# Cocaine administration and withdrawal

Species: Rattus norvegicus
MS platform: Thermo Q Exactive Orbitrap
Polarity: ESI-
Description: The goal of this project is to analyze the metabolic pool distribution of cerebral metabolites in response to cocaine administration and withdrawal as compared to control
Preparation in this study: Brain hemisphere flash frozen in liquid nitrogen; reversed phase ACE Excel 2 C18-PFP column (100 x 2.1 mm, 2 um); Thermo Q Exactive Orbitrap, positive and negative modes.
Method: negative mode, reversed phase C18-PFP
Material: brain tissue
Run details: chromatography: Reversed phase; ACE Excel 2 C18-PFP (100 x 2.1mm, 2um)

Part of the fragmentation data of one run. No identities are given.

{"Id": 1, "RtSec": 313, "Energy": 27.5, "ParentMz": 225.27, "Mz": [180.88,207.24,225.16], "abundance": [1,3,100]}

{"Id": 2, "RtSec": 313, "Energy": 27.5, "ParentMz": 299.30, "Mz": [167.06,169.15,182.97,184.03,185.05,197.96,225.86,227.00,234.11,239.31,240.23,253.26,254.26,255.18,281.17,282.29,297.48,299.24], "abundance": [4,5,26,29,24,3,3,3,3,13,3,47,12,3,100,17,10,6]}

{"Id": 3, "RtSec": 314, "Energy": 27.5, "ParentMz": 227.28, "Mz": [183.05,208.12,209.23,227.20], "abundance": [3,75,8,100]}

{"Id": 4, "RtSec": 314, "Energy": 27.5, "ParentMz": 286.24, "Mz": [156.14,158.04,268.19], "abundance": [2,100,2]}

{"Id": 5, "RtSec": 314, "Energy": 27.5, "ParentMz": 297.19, "Mz": [139.06,143.16,155.06,169.84,182.96,183.94,185.08,197.32,198.06,212.05,225.09,233.12,240.27,251.30,253.19,254.30,279.30,297.18], "abundance": [16,2,12,6,100,71,6,4,4,2,6,9,2,2,68,11,6,28]}

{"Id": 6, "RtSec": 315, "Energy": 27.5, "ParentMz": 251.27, "Mz": [151.05,152.08,205.11,206.09,207.18,230.19,232.21,233.18,248.20], "abundance": [1,4,12,100,7,1,11,2,5]}

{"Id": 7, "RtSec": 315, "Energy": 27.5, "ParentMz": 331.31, "Mz": [313.27,314.24,331.26], "abundance": [100,17,4]}

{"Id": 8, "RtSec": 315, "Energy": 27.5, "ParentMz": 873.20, "Mz": [311.61,710.54,726.67,741.75,744.76,752.52,753.59,797.65,798.71,800.50,801.34,810.80,811.65,812.79,813.71,843.24], "abundance": [1,2,100,15,1,16,2,3,1,3,1,3,9,3,2,1]}

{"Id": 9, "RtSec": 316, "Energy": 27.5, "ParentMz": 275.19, "Mz": [177.18,231.13,257.18], "abundance": [14,100,7]}

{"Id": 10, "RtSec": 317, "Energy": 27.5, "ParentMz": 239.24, "Mz": [221.16,222.39,223.10,239.21], "abundance": [11,3,1,100]}

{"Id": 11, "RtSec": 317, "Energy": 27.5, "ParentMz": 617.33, "Mz": [203.20,222.97,240.94,242.04,257.22,258.21,283.23,301.21,302.33,315.04,316.07,333.03,437.23,438.25,455.18,456.13], "abundance": [3,6,44,2,27,6,1,94,16,73,7,6,100,18,3,1]}

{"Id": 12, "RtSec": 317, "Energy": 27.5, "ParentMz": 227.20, "Mz": [125.00,153.07,209.23,227.18], "abundance": [1,3,2,100]}

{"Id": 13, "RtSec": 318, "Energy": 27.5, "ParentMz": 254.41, "Mz": [184.23,195.23,197.18,208.67,209.31,211.06,233.28,234.38,235.13,236.89,238.18,239.05,254.33], "abundance": [1,1,2,1,1,2,3,31,8,1,1,1,100]}

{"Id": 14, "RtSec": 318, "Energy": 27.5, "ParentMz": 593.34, "Mz": [222.88,233.18,240.97,241.99,259.15,277.18,278.29,315.08,315.98,333.28,413.19,414.18,431.27], "abundance": [3,1,41,2,1,100,17,49,4,3,83,11,1]}

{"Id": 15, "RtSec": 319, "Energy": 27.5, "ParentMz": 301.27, "Mz": [203.10,223.24,257.26,283.15], "abundance": [5,1,100,4]}

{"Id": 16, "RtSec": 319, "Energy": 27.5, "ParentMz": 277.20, "Mz": [179.04,191.11,204.06,233.16,234.19,241.18,257.35,259.19,260.22,262.42,275.23], "abundance": [5,2,1,100,9,1,4,37,5,1,2]}

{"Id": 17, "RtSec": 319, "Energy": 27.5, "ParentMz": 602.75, "Mz": [203.10,257.30,258.28,273.11,277.17,278.28,301.26,302.25,303.39,433.38,500.58,501.58,512.46,528.55,544.58,545.58,558.10,584.09], "abundance": [2,35,6,2,85,14,100,17,2,4,2,4,1,2,4,2,1,2]}

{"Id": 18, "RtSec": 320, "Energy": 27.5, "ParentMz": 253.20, "Mz": [80.99,111.02,235.21,236.42,253.16], "abundance": [1,1,28,3,100]}

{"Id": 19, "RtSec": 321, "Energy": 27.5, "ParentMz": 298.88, "Mz": [163.06,176.11,176.93,183.16,197.16,228.23,239.25,242.01,248.84,253.19,254.20,255.33,263.15,279.27,280.32,281.23,282.14,282.97], "abundance": [6,5,5,11,5,6,4,6,4,100,7,11,9,16,12,75,14,17]}

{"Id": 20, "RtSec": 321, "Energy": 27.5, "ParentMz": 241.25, "Mz": [87.11,197.29,213.04,223.29,224.47,241.34], "abundance": [2,1,1,13,2,100]}

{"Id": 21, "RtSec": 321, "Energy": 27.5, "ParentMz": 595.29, "Mz": [222.94,241.00,242.06,279.25,280.26,315.13,316.06,333.17,415.24,416.30,433.37], "abundance": [3,45,2,100,17,44,4,2,75,10,2]}

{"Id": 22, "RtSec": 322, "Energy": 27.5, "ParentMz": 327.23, "Mz": [191.11,229.19,249.28,283.18], "abundance": [8,2,2,100]}

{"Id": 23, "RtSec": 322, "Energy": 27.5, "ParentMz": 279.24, "Mz": [243.24,259.16,261.18,262.17,279.32], "abundance": [5,5,100,14,4]}

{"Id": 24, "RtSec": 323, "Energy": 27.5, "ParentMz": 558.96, "Mz": [246.13,254.71,255.57,265.25,279.28,329.31,427.47,428.53,530.41,539.82,540.64], "abundance": [1,1,2,2,3,1,100,5,1,3,3]}

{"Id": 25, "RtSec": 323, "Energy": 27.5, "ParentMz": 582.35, "Mz": [279.24,280.29,536.48], "abundance": [100,11,4]}

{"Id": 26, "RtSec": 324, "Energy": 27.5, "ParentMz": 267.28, "Mz": [94.68,97.03,125.16,139.20,167.88,182.32,221.53,247.15,249.14,250.14,267.21], "abundance": [2,1,1,2,1,2,1,2,70,8,100]}

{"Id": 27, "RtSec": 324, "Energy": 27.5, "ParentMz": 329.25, "Mz": [231.20,251.19,285.25,286.41,311.20,312.37], "abundance": [8,3,100,2,6,1]}

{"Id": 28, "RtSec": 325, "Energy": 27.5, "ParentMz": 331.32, "Mz": [231.15,232.28,251.10,252.24,285.54,286.30,287.27,312.27,313.22,314.28,331.22], "abundance": [2,6,2,2,11,100,11,7,58,13,2]}

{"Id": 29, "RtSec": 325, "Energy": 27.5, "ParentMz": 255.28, "Mz": [237.22,238.24,255.22], "abundance": [12,1,100]}

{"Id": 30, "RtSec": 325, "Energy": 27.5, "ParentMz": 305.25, "Mz": [207.25,219.26,233.18,261.22,262.37,285.14,287.31,288.29,289.41,303.31], "abundance": [7,3,2,100,2,5,31,4,2,6]}

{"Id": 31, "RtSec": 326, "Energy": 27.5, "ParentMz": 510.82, "Mz": [227.05,281.55,282.47,283.22,327.26,390.34,417.38,437.13,446.23,452.67,454.52,466.44,491.22,492.35,492.98,496.30,497.41,510.90], "abundance": [73,100,37,41,12,41,11,11,12,20,14,12,14,12,50,51,24,21]}

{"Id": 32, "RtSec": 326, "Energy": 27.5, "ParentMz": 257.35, "Mz": [238.22,239.29,257.23], "abundance": [62,6,100]}

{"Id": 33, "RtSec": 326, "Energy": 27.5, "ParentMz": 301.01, "Mz": [187.37,231.15,241.99,243.11,245.40,254.16,255.43,257.18,258.26,260.06,273.20,282.38,283.22,285.29,286.38,298.13,299.34,301.25], "abundance": [7,11,19,14,19,23,17,92,19,43,74,48,21,29,9,10,24,100]}

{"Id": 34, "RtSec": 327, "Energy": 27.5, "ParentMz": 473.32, "Mz": [189.32,205.11,206.12,252.14,267.11,268.18,401.29,402.41,415.22,416.24,417.32,443.39,444.32,457.31,458.37,459.39,473.36], "abundance": [1,65,11,1,17,2,4,2,1,3,2,12,5,87,70,7,100]}

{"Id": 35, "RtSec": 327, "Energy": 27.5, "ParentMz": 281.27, "Mz": [96.87,111.04,123.39,124.65,155.02,193.17,213.07,253.72,261.01,262.10,263.27,264.21,281.23], "abundance": [9,6,2,1,2,1,3,4,5,3,100,28,76]}

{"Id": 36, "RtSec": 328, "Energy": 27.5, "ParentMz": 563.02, "Mz": [234.32,281.53,282.46,297.31,321.54,325.49,358.23,390.40,427.47,428.78,429.44,430.36,518.44,531.57,535.33,545.51,547.37,561.40], "abundance": [39,20,34,78,17,52,15,22,37,68,80,100,31,15,22,16,20,26]}

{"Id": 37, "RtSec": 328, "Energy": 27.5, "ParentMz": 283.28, "Mz": [97.13,147.98,183.27,197.29,200.14,246.03,262.42,263.06,264.35,265.22,266.18,283.25], "abundance": [4,1,1,2,2,2,2,3,100,19,2,23]}

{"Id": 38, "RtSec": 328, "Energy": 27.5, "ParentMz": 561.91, "Mz": [281.19,323.32,419.66,427.33,428.25,429.53,430.44,431.58,433.47,473.80,489.43,490.22,497.60,507.70,516.98,522.78,532.39,545.33], "abundance": [13,9,23,69,100,20,12,9,4,21,5,9,7,16,5,32,3,34]}

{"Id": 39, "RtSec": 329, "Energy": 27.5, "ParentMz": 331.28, "Mz": [233.24,287.25,288.40,313.28,314.28,331.28], "abundance": [4,21,2,100,21,4]}

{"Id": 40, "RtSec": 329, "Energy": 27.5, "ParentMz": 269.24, "Mz": [240.93,251.35,252.27,269.35], "abundance": [4,33,8,100]}

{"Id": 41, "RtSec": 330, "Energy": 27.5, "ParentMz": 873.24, "Mz": [407.20,408.33,543.15,569.41,595.20,726.58,741.69,752.59,796.98,797.62,799.91,801.56,811.57,812.66,813.80], "abundance": [6,1,2,2,1,42,100,7,1,2,1,1,6,2,1]}

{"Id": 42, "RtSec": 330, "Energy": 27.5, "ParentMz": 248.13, "Mz": [174.01,203.18,205.12,230.14,231.13,233.24,248.16], "abundance": [7,2,12,100,10,2,6]}

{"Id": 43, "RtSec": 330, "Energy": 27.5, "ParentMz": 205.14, "Mz": [189.16,205.19], "abundance": [2,100]}

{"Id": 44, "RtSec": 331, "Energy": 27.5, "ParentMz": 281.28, "Mz": [82.95,129.06,197.22,224.34,242.22,254.08,262.42,263.27,264.18,281.12], "abundance": [1,2,1,1,1,2,12,100,23,38]}

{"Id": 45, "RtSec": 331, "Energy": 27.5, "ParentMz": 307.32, "Mz": [132.08,197.14,233.05,246.65,271.15,287.27,288.34,289.31,290.34,307.21], "abundance": [1,2,1,3,3,6,3,100,21,1]}

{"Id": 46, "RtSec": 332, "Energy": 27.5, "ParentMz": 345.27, "Mz": [313.33,314.29,327.31,331.29,332.27], "abundance": [100,21,2,6,1]}

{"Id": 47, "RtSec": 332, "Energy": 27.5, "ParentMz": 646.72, "Mz": [237.24,263.29,347.45,364.30,365.38,366.42,390.41,391.44,406.45,598.72,599.70,614.56,615.77,616.74,617.74,627.63,628.58,629.71], "abundance": [6,26,13,36,58,14,100,26,19,13,6,32,13,75,32,49,30,13]}

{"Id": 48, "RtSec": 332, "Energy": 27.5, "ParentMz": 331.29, "Mz": [313.30,314.25,331.30], "abundance": [100,24,5]}

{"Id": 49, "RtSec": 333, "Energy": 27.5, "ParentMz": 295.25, "Mz": [155.04,189.05,193.25,197.33,211.26,222.28,223.01,225.41,236.69,237.37,239.09,251.19,253.46,276.40,277.26,278.18,281.33,295.28], "abundance": [4,8,4,10,5,5,8,6,9,4,5,9,4,14,100,28,4,64]}

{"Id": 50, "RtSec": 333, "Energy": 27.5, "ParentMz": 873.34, "Mz": [407.23,568.18,569.39,595.40,710.64,726.15,726.76,741.64,752.66,753.73,796.50,797.56,798.42,800.29,801.66,811.71,812.54,813.60], "abundance": [2,2,1,1,1,5,83,100,13,2,2,3,2,2,2,9,4,1]}

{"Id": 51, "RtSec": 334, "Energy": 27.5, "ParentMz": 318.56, "Mz": [127.09,166.94,229.29,255.32,261.32,285.67,297.50,298.46,299.46,303.17,304.00,318.56], "abundance": [4,2,1,5,1,9,19,100,22,6,2,1]}

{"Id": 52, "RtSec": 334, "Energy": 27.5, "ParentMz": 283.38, "Mz": [135.05,159.06,163.19,173.94,175.10,187.19,199.11,202.99,211.04,226.99,239.61,251.24,253.32,255.30,265.23,266.32,267.27,283.21], "abundance": [4,4,2,8,2,2,3,3,2,2,3,4,2,8,94,15,2,100]}

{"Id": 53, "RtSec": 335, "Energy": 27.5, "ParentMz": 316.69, "Mz": [285.45,296.60,297.60], "abundance": [4,13,100]}

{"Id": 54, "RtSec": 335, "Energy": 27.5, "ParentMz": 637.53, "Mz": [295.25,317.48,318.52,331.27,353.48,366.48,376.35,378.37,379.45,380.43,433.60,505.34,506.35,580.89,604.53,606.69,621.35,637.42], "abundance": [4,43,37,3,6,4,6,5,8,3,3,100,40,10,7,5,4,7]}

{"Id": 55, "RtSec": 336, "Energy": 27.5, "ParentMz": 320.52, "Mz": [276.06,299.56,300.69], "abundance": [4,100,12]}

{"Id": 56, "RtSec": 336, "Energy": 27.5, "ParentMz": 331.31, "Mz": [313.36,314.30,331.35], "abundance": [100,15,3]}

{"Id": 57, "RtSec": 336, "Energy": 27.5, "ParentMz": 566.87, "Mz": [298.42,299.18,312.47,313.39,349.40,355.42,433.69,477.49,493.34,503.53,521.78,522.58,523.63,537.08,539.50,547.66,548.66,549.46], "abundance": [31,24,31,100,25,24,28,36,28,29,42,62,66,31,41,30,64,63]}

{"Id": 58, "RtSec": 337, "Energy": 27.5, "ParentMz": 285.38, "Mz": [266.21,268.37], "abundance": [100,6]}

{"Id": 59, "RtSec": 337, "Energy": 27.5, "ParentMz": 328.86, "Mz": [201.16,227.24,243.09,271.08,281.36,283.24,285.28,291.56,293.30,296.15,297.28,307.34,309.25,310.19,311.34,313.30,314.19,327.19], "abundance": [1,2,1,1,1,52,10,1,3,1,2,2,23,5,100,3,1,5]}

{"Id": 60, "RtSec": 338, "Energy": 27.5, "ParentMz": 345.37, "Mz": [313.27,314.23,331.24,332.32], "abundance": [100,15,4,1]}

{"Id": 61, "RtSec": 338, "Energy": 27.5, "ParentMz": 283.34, "Mz": [144.93,151.08,174.08,220.21,221.31,265.16,266.44,283.33], "abundance": [3,1,4,2,1,100,19,87]}

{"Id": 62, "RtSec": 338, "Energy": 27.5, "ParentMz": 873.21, "Mz": [726.64,741.76,752.62,797.57,800.61,810.28,811.67,812.71], "abundance": [12,100,2,2,1,1,3,2]}

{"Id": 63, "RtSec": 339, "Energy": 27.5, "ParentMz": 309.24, "Mz": [96.87,111.03,151.16,169.15,171.33,183.14,205.17,209.27,233.26,252.74,265.27,277.18,280.97,283.28,291.30,292.32,293.27,309.44], "abundance": [4,6,3,10,2,6,3,2,3,4,33,3,4,6,100,30,4,51]}

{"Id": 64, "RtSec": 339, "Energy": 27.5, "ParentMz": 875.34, "Mz": [726.66,727.61,741.69,742.70,743.78,752.64,753.63,797.59,798.69,811.70,812.81], "abundance": [100,45,46,22,8,10,8,2,1,4,3]}

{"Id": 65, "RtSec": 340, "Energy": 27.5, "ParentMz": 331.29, "Mz": [313.28,314.29,331.26], "abundance": [100,22,5]}

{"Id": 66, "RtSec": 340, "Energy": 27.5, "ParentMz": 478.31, "Mz": [214.06,281.23], "abundance": [1,100]}

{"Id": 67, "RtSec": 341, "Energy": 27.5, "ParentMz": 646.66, "Mz": [237.19,263.21,347.43,364.43,365.37,366.37,390.41,391.41,406.40,598.60,599.72,614.62,615.77,616.64,617.69,627.56,628.60,629.77], "abundance": [6,24,15,35,56,11,100,31,23,11,6,29,20,74,35,50,26,11]}

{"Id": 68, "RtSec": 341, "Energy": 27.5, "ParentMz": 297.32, "Mz": [169.96,171.07,183.06,184.01,197.08,243.33,252.38,253.33,254.33,269.08,274.25,279.40,280.39,281.15,282.16,283.10,294.19,297.44], "abundance": [7,8,33,6,8,10,5,15,9,4,6,100,42,23,24,7,13,39]}

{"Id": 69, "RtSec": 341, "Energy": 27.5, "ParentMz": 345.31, "Mz": [313.37,314.30,327.26,331.33,332.32], "abundance": [100,19,1,5,2]}

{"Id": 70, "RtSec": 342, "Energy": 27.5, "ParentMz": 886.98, "Mz": [580.38,599.50,724.18,739.57,764.67,765.58,766.47,796.63,809.58,824.36,825.05,825.82,826.57,827.67,834.48,835.76,841.37,887.34], "abundance": [11,8,15,26,18,100,14,8,14,85,36,19,49,20,10,22,10,8]}

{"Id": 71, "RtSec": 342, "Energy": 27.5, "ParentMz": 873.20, "Mz": [726.11,726.75,741.59,752.60,797.66,801.68,811.69,812.74], "abundance": [1,13,100,2,1,1,4,3]}

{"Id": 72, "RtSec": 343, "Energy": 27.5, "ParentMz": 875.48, "Mz": [726.65,727.61,728.75,741.65,742.68,743.72,752.61,753.69,754.57,797.54,811.69,812.74], "abundance": [100,49,3,67,35,16,12,9,1,2,4,4]}

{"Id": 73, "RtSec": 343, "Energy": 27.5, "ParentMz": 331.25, "Mz": [313.31,314.25,331.29], "abundance": [100,19,5]}

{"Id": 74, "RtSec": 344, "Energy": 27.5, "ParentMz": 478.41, "Mz": [195.95,214.06,281.30,282.24], "abundance": [2,1,100,12]}
